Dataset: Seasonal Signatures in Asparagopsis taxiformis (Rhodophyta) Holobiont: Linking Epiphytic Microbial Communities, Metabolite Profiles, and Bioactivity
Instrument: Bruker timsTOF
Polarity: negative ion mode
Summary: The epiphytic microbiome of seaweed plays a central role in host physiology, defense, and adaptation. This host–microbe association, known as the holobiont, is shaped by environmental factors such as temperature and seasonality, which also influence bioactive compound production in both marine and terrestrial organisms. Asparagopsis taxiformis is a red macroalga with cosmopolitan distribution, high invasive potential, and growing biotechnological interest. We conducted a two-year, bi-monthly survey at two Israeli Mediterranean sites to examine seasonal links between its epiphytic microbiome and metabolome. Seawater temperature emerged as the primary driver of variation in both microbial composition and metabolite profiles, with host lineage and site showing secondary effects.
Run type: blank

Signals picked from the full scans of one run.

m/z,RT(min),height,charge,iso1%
451.3792,11.22,2.5e3,-,-
690.2841,11.25,1.1e5,1,29
284.2602,11.25,3.4e4,1,19
434.3091,11.25,2.5e4,1,24
666.2395,11.25,1.6e4,1,26
668.3186,11.25,1.0e4,1,33
682.3333,11.25,6.2e3,1,39
662.3275,11.25,3.6e3,-,-
343.0199,11.25,2.8e3,-,-
536.3181,11.25,2.7e3,-,-
570.2444,11.25,1.9e3,-,-
676.2709,11.27,5.9e4,1,30
591.4638,11.27,5.2e3,1,39
550.3347,11.27,2.4e3,-,-
221.1548,11.27,1.7e3,-,-
254.2494,11.32,3.1e3,-,-
536.2960,11.32,2.5e3,-,-
326.2708,11.32,1.9e3,-,-
686.3091,11.34,2.1e5,1,31
700.3248,11.34,1.1e5,1,32
658.2779,11.34,3.0e4,1,31
672.2938,11.34,1.9e4,1,30
680.3184,11.34,1.8e4,1,32
516.2884,11.34,1.3e4,1,28
666.3032,11.34,9.4e3,1,35
640.3035,11.34,9.0e3,1,33
476.2761,11.34,6.3e3,1,26
496.2823,11.34,4.8e3,-,-
391.0217,11.34,3.6e3,-,-
556.3014,11.34,3.6e3,-,-
305.0039,11.34,3.5e3,-,-
648.2492,11.34,3.3e3,-,-
405.0368,11.34,3.2e3,-,-
332.2953,11.34,2.6e3,-,-
345.0157,11.34,2.3e3,-,-
678.6033,11.34,1.9e3,-,-
239.9116,11.48,1.7e3,-,-
196.9025,11.49,6.7e3,-,-
714.5816,11.49,2.3e3,-,-
234.9211,11.53,2.4e3,-,-
237.9159,11.53,1.8e3,-,-
236.9165,11.57,1.1e4,-,-
238.9124,11.57,1.0e4,-,-
174.8874,11.57,5.6e3,-,-
176.9495,11.59,3.1e3,-,-
176.8846,11.59,2.4e3,-,-
411.2572,11.59,2.1e3,-,-
199.8979,11.59,1.7e3,-,-
174.9540,11.62,2.1e3,-,-
156.9436,11.62,2.0e3,-,-
150.8870,11.62,1.8e3,-,-
318.8852,11.64,5.4e3,-,-
119.9244,11.64,4.7e3,-,-
118.9247,11.67,4.3e4,-,-
200.8932,11.67,3.4e4,-,-
216.8542,11.67,9.1e3,-,-
320.8815,11.67,5.2e3,-,-
511.1824,11.67,4.4e3,1,49
382.8432,11.67,3.3e3,-,-
180.9272,11.67,3.2e3,-,-
298.8791,11.67,3.0e3,-,-
384.8385,11.67,2.9e3,-,-
322.8773,11.67,2.8e3,-,-
202.8909,11.67,2.5e3,-,-
217.8544,11.67,2.3e3,-,-
280.8674,11.67,2.2e3,-,-
122.9696,11.69,4.5e4,-,-
201.8931,11.69,5.7e3,-,-
360.8395,11.69,4.8e3,-,-
100.9679,11.69,4.5e3,-,-
300.8751,11.69,3.1e3,-,-
279.8709,11.69,2.8e3,-,-
420.9720,11.69,2.6e3,-,-
242.9035,11.69,2.5e3,-,-
123.9690,11.69,2.5e3,-,-
160.9348,11.69,2.4e3,-,-
262.8877,11.69,2.3e3,-,-
178.9453,11.71,1.1e4,-,-
180.9409,11.71,8.4e3,-,-
240.9082,11.71,4.3e3,-,-
436.8210,11.71,2.8e3,-,-
420.8068,11.71,2.0e3,-,-
500.7786,11.71,1.7e3,-,-
276.8751,11.74,4.8e4,-,-
135.8950,11.74,1.3e4,-,-
278.8714,11.74,1.2e4,-,-
277.8751,11.74,1.1e4,-,-
132.9004,11.74,6.5e3,-,-
158.9391,11.74,5.6e3,-,-
418.8109,11.74,4.4e3,-,-
416.8148,11.74,3.7e3,1,34
438.8177,11.74,2.7e3,-,-
340.8337,11.74,2.1e3,-,-
134.8948,11.76,1.1e5,-,-
136.8919,11.76,3.9e4,-,-
256.8470,11.76,4.9e3,-,-
137.8919,11.76,4.2e3,-,-
294.8315,11.76,1.8e3,-,-
226.8305,11.79,5.9e3,-,-
356.8487,11.79,2.4e3,-,-
198.8976,11.81,9.1e3,-,-
354.8543,11.81,4.0e3,-,-
196.8695,11.83,3.6e3,-,-
119.9472,11.86,2.1e3,-,-
352.8612,11.88,5.6e3,-,-
274.8802,11.88,4.7e3,-,-
134.9733,11.90,1.8e3,-,-
302.8336,11.92,1.8e3,-,-
246.8984,11.94,5.3e3,-,-
286.8910,11.96,3.8e3,-,-
392.8550,11.96,3.5e3,-,-
118.9519,11.96,2.8e3,-,-
429.2137,11.97,2.8e3,-,-
116.9726,11.97,2.4e3,-,-
288.8883,11.97,1.9e3,-,-
498.8193,11.97,1.9e3,-,-
458.8269,11.99,2.9e3,-,-
239.8716,11.99,2.2e3,-,-
240.8710,12.01,4.4e3,-,-
238.8702,12.01,3.3e3,-,-
242.8733,12.01,2.2e3,-,-
162.8934,12.03,2.9e3,-,-
159.8939,12.03,2.1e3,-,-
237.8714,12.05,3.3e3,-,-
234.8725,12.05,3.1e3,-,-
236.8698,12.05,1.9e3,-,-
260.8509,12.05,1.8e3,-,-
160.8929,12.07,2.4e3,-,-
474.8487,12.09,1.7e3,-,-
368.8492,12.13,2.1e3,-,-
244.9062,12.17,2.4e3,-,-
138.9106,12.18,5.8e3,-,-
350.8396,12.18,4.9e3,-,-
194.9061,12.20,5.1e4,-,-
294.9042,12.20,1.7e4,-,-
400.8684,12.22,2.5e4,1,8
334.8966,12.22,2.5e4,1,5
506.8328,12.22,9.1e3,-,-
140.9782,12.22,4.1e3,-,-
416.8421,12.22,3.5e3,-,-
310.8782,12.22,2.8e3,-,-
824.7250,12.22,2.6e3,-,-
718.7612,12.22,2.2e3,-,-
395.8504,12.22,2.0e3,-,-
580.8128,12.22,2.0e3,-,-
408.8557,12.22,1.9e3,-,-
403.8229,12.22,1.8e3,-,-
428.8369,12.22,1.7e3,-,-
440.8608,12.24,1.1e4,-,-
195.9061,12.24,8.8e3,-,-
244.8751,12.24,8.5e3,-,-
612.7972,12.24,6.3e3,-,-
546.8253,12.24,5.0e3,-,-
347.8869,12.24,4.3e3,-,-
192.9116,12.24,3.0e3,-,-
375.8551,12.24,2.9e3,-,-
496.7964,12.24,2.4e3,-,-
246.9429,12.24,2.1e3,-,-
184.9681,12.24,1.7e3,-,-
384.8768,12.24,1.7e3,-,-
188.9396,12.25,2.5e4,-,-
228.9321,12.25,1.8e4,-,-
178.9031,12.25,6.0e3,-,-
284.8677,12.25,5.1e3,-,-
456.8041,12.25,4.7e3,-,-
390.8319,12.25,4.4e3,-,-
456.8346,12.25,3.0e3,-,-
423.8188,12.25,1.9e3,-,-
417.8620,12.25,1.9e3,-,-
176.8955,12.27,6.0e3,-,-
367.8829,12.27,4.4e3,1,26
350.8704,12.27,3.6e3,-,-
141.0170,12.29,4.9e3,-,-
416.8996,12.29,2.5e3,-,-
562.7686,12.29,2.0e3,-,-
482.8715,12.29,1.7e3,-,-
100.9858,12.30,6.4e3,-,-
206.9502,12.32,1.3e4,-,-
312.9147,12.32,1.0e4,-,-
162.9603,12.32,4.0e3,-,-
376.9071,12.32,2.5e3,-,-
522.8065,12.32,2.1e3,-,-
436.8443,12.32,1.8e3,-,-
144.9756,12.34,6.4e3,-,-
270.9428,12.37,2.0e3,-,-
272.8837,12.39,7.1e3,-,-
434.8552,12.41,2.1e3,-,-
310.9353,12.42,2.5e3,-,-
370.8729,12.48,2.1e3,-,-
264.9087,12.58,2.5e3,-,-
224.9162,12.75,2.0e3,-,-
204.9708,12.97,1.8e3,-,-
217.0033,13.35,2.3e3,-,-
204.9708,13.37,1.8e3,-,-
222.9152,13.50,3.0e3,-,-
394.8513,13.50,2.6e3,-,-
328.8804,13.54,3.0e3,-,-
434.8474,13.54,1.9e3,-,-
376.9072,13.58,1.8e3,-,-
310.8781,13.61,3.3e3,-,-
